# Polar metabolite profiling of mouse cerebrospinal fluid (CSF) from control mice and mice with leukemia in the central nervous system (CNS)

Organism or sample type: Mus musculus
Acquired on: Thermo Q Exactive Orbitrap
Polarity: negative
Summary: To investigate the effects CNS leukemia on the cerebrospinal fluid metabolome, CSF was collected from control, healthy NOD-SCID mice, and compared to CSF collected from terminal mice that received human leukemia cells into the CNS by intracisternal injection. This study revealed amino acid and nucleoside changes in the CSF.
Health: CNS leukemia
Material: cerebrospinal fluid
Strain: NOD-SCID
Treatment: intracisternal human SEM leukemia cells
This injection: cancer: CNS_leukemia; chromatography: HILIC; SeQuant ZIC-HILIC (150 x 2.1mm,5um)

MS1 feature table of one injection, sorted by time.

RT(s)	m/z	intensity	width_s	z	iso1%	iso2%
473	463.055	5.9e5	5	-	-	-
473	161.046	5.3e5	17	-	-	-
473	137.105	4.7e5	13	-	-	-
474	269.030	8.9e5	25	-	-	-
474	272.089	8.7e5	31	-	-	-
474	485.127	5.5e5	15	-	-	-
474	173.046	5.3e5	19	-	-	-
474	346.047	5.0e5	13	-	-	-
476	234.062	3.5e6	29	-	-	-
476	80.965	2.0e6	67	-	-	-
476	216.023	1.2e6	22	-	-	-
476	405.069	7.8e5	13	-	-	-
476	174.077	6.0e5	11	-	-	-
476	218.945	5.8e5	6	-	-	-
476	273.042	5.5e5	22	-	-	-
476	101.005	5.2e5	11	-	-	-
477	232.064	1.0e6	11	-	-	-
477	551.089	7.5e5	13	1	36	-
477	408.096	6.5e5	15	-	-	-
477	162.041	5.5e6	43	-	-	-
477	320.044	5.3e6	22	-	-	-
477	329.033	4.9e6	16	1	13	-
477	403.061	2.1e6	21	-	-	-
477	276.053	1.8e6	13	-	-	-
477	262.057	1.4e6	32	-	-	-
477	305.068	1.3e6	19	-	-	-
477	229.036	1.2e6	26	-	-	-
477	260.058	1.1e6	13	-	-	-
477	179.056	1.1e6	24	-	-	-
477	348.075	7.3e5	12	-	-	-
477	491.085	7.1e5	14	-	-	-
477	114.020	6.5e5	16	-	-	-
477	460.901	6.1e5	27	-	-	-
477	132.019	5.9e5	22	-	-	-
477	527.089	5.5e5	14	-	-	-
477	524.036	5.5e5	13	-	-	-
477	449.058	5.2e5	13	-	-	-
477	399.090	5.1e5	13	-	-	-
477	137.025	5.0e5	13	-	-	-
477	129.039	4.9e5	6	-	-	-
477	244.046	4.9e5	5	-	-	-
478	293.034	1.7e6	19	-	-	-
478	292.074	1.4e6	11	-	-	-
478	371.044	7.2e5	11	-	-	-
479	303.052	3.2e6	14	-	-	-
479	383.048	1.6e6	22	1	7	-
479	328.036	1.5e6	14	-	-	-
479	492.082	1.2e6	13	-	-	-
479	331.048	1.0e6	28	-	-	-
479	322.059	8.8e5	11	-	-	-
479	517.065	7.9e5	15	-	-	-
479	422.004	7.1e5	14	-	-	-
479	234.051	5.8e5	12	-	-	-
479	404.065	5.1e5	14	-	-	-
479	156.030	4.8e5	8	-	-	-
479	259.035	4.8e5	5	-	-	-
480	381.079	3.6e6	17	1	12	-
480	290.033	6.9e5	19	-	-	-
481	325.998	2.4e6	14	1	18	-
481	319.048	1.7e6	23	-	-	-
481	626.998	1.4e6	17	1	44	12
481	481.101	1.3e6	16	-	-	-
481	321.064	1.0e6	11	-	-	-
481	278.069	9.5e5	9	-	-	-
481	232.046	9.2e5	16	-	-	-
481	249.048	8.5e5	7	-	-	-
481	151.997	8.1e5	11	-	-	-
481	153.020	7.2e5	21	-	-	-
481	290.999	7.1e5	17	-	-	-
481	378.086	5.6e5	8	-	-	-
481	390.076	5.4e5	13	-	-	-
481	246.030	5.3e5	8	-	-	-
481	435.095	4.9e5	11	-	-	-
482	436.079	8.7e5	17	-	-	-
482	335.078	8.2e5	14	-	-	-
482	437.075	4.3e6	11	1	13	-
482	204.051	3.4e6	37	-	-	-
482	206.031	3.4e6	37	-	-	-
482	389.074	2.7e6	17	-	-	-
482	218.031	2.4e6	36	-	-	-
482	202.036	2.4e6	19	-	-	-
482	350.976	2.2e6	3	-	-	-
482	160.025	1.9e6	54	-	-	-
482	138.986	1.8e6	11	-	-	-
482	189.052	1.7e6	48	-	-	-
482	349.059	1.5e6	14	-	-	-
482	170.010	1.4e6	17	-	-	-
482	333.063	1.3e6	9	-	-	-
482	390.049	1.3e6	20	1	42	-
482	405.085	1.3e6	10	-	-	-
482	102.020	1.1e6	46	-	-	-
482	251.997	1.0e6	12	-	-	-
482	389.054	1.0e6	26	-	-	-
482	365.054	9.5e5	10	-	-	-
482	120.067	8.8e5	22	-	-	-
482	377.073	8.4e5	15	-	-	-
482	283.013	7.6e5	7	-	-	-
482	350.073	7.3e5	17	-	-	-
482	625.951	7.0e5	11	-	-	-
482	287.022	7.0e5	7	-	-	-
